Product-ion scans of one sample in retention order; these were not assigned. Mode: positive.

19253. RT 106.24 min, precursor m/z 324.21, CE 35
268.22:100 310.91:4 264.03:2 184.00:2

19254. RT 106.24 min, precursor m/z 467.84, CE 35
408.87:100 364.01:32 450.22:19 446.78:13 421.83:8 278.70:5 422.85:4 427.79:4

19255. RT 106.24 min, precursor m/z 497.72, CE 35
469.78:100 485.69:71 410.04:58 245.87:17 457.13:16

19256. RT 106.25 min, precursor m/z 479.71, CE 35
389.77:100 434.84:45 435.87:23 461.20:12 451.21:8

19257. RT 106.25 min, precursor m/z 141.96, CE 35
97.91:100 113.81:3

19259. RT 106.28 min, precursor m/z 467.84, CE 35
408.88:100 363.71:10 276.82:8 380.72:5 421.37:5 231.17:3

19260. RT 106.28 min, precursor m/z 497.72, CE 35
452.74:100 460.03:36 407.93:28 461.79:25

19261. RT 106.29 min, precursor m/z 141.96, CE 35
97.84:100 113.82:3

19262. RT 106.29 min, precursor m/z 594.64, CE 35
520.66:100 504.73:40 503.77:24 566.75:20 522.00:16 550.53:15

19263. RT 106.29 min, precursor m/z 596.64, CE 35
522.82:100 506.71:66 524.09:21 507.67:20 571.05:13 540.16:9 525.46:7 508.95:7 553.55:4

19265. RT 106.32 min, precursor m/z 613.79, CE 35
523.82:100 593.00:40 567.47:21 314.84:10

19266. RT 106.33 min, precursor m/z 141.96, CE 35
97.87:100 113.88:4

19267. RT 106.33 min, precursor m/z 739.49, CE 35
650.24:100 665.69:95 666.39:31 720.93:28

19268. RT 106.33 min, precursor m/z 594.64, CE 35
520.66:100 557.30:37 519.80:36 537.26:33 572.28:19 506.70:15 504.69:11 522.07:10 566.21:10 216.48:7 374.68:6 488.64:6

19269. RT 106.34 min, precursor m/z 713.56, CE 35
639.55:100 623.71:49 684.52:47 407.64:30 625.58:21 485.48:18

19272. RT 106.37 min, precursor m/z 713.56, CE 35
623.60:100 414.24:14

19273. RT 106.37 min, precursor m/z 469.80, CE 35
281.80:100 327.52:84

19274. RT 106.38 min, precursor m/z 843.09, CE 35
799.43:100 224.88:92 752.44:74 753.13:40

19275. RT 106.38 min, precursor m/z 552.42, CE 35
276.91:100 487.09:64 148.91:49 478.92:38 477.73:34

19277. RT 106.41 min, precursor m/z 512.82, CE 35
453.86:100 466.83:42 485.25:29 475.36:24 498.15:22 483.30:12 468.68:5

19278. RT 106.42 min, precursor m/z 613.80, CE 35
523.79:100 541.34:71 539.81:37 595.73:29 313.53:22 524.76:10 598.77:6 426.14:4

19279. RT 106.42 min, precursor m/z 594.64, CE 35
556.25:100 488.25:74 504.98:68 491.04:57 524.01:51 557.81:41 428.14:41 522.92:38 314.73:24 563.08:16 535.51:16 550.84:16 579.55:14 520.96:12

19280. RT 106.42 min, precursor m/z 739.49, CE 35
665.68:100 667.32:33 594.86:17 694.15:13 711.80:8

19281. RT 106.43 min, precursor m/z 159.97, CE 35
115.93:100 141.98:31 114.99:11

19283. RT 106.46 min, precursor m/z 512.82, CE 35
453.98:100 471.53:37 467.02:29 435.60:25 484.49:13 452.76:12

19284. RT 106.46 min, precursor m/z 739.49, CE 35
666.75:100 702.13:78 665.76:51 649.76:36 679.07:24

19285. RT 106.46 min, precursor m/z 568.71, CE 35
494.83:100 478.91:56 531.53:28 548.28:18 464.93:9 553.59:7 479.83:6 462.80:5 481.03:3 496.54:2

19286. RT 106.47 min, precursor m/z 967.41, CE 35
345.37:100 481.76:77 893.52:22

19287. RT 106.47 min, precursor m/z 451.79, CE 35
361.84:100 407.00:31 362.79:26 378.01:16 414.37:9

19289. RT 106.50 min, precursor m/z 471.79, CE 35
467.34:100 453.73:93 457.73:81 471.77:63 121.75:25 456.77:21 381.82:14

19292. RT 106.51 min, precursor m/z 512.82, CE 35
466.93:100 453.95:49 484.94:19 499.20:10 492.79:7 183.79:2

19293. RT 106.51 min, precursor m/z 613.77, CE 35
523.63:100 577.96:54 613.49:23 576.66:20 568.18:15 585.64:14 527.40:11 590.79:8 524.88:7

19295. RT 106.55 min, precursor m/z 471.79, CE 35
454.09:100 246.45:73

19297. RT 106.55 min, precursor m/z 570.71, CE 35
496.84:100 480.96:40 480.07:20 481.98:3 514.24:2 478.69:2 562.36:2

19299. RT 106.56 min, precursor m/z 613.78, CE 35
576.63:100 523.74:60 600.28:24 228.42:23 482.03:10 456.71:5 190.19:4

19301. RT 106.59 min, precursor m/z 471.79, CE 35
377.34:100

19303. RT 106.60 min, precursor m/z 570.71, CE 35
496.85:100 480.68:52 495.85:6 510.81:6

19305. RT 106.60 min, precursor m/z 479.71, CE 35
389.78:100 436.00:34 434.97:30 254.84:6 391.11:5 407.89:5 436.83:4 171.82:4

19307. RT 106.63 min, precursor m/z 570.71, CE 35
496.92:100 480.92:61 496.13:25 453.66:18 318.84:16 168.05:14 527.53:13

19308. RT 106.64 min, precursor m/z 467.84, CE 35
408.97:100 363.85:34 458.16:10 377.88:10 437.40:9 412.01:3

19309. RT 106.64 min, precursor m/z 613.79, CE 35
523.79:100 541.56:63 586.07:26 566.45:22

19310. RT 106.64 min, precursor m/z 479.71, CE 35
389.74:100 434.78:55 435.86:20 407.49:6 390.76:5

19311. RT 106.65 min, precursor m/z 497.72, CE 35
460.25:100 465.33:60 407.07:42 479.29:42

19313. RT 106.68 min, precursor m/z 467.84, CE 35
408.88:100 363.77:17 123.87:9 426.54:6 431.23:6 236.21:5 452.20:4 449.73:3

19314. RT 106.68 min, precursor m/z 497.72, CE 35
460.20:100 407.79:91 364.93:60 489.08:44 336.02:38 455.92:30 471.44:26

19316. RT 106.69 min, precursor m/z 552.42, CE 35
479.26:100 496.05:36 536.75:28

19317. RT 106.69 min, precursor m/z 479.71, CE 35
389.77:100 434.83:51 435.84:43 443.58:16 361.82:15 465.71:13 401.33:11 407.66:9 319.06:9 390.73:7 173.46:4

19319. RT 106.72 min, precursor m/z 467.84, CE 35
408.91:100 363.87:17 426.43:8 451.79:5 395.16:5 450.83:3

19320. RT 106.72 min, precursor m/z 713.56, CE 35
623.75:100 639.77:58 704.80:48 638.78:23 624.72:10 669.59:7 234.55:7 665.57:6 676.84:4

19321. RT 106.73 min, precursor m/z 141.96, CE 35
97.78:100

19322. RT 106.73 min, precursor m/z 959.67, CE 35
381.15:100

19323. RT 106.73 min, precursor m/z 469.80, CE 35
410.73:100 409.85:83 469.46:66 450.24:60 205.02:20 379.84:18

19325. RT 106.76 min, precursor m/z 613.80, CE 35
523.66:100 567.87:38 188.99:27 506.25:23 577.44:20 591.15:12

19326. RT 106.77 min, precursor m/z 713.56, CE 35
623.87:100 555.14:30 639.69:29 402.81:13 676.40:9

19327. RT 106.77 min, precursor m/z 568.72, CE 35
494.85:100 478.76:89 523.94:21 547.65:17 492.76:15 362.21:13 541.97:12 471.15:7 292.57:6 500.46:6

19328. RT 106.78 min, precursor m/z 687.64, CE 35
613.55:100 644.01:19

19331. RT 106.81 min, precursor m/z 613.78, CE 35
523.96:100 518.96:66 577.73:26 253.28:23 569.03:21 541.28:19

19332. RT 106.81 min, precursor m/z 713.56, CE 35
698.88:100 639.72:82 676.21:55 623.72:53

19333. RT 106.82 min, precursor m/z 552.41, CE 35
531.88:100 514.68:67 516.29:67 289.63:66 477.73:37 326.84:17 490.79:16

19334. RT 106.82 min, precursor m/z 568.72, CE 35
494.79:100 478.85:54 531.60:37 175.60:22 453.76:8 351.41:3

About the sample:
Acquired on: LTQ-FT (Thermo Fisher Scientific)
Run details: blank injection
Title: Untargeted metabolome analysis of foods using LC-MS (1)
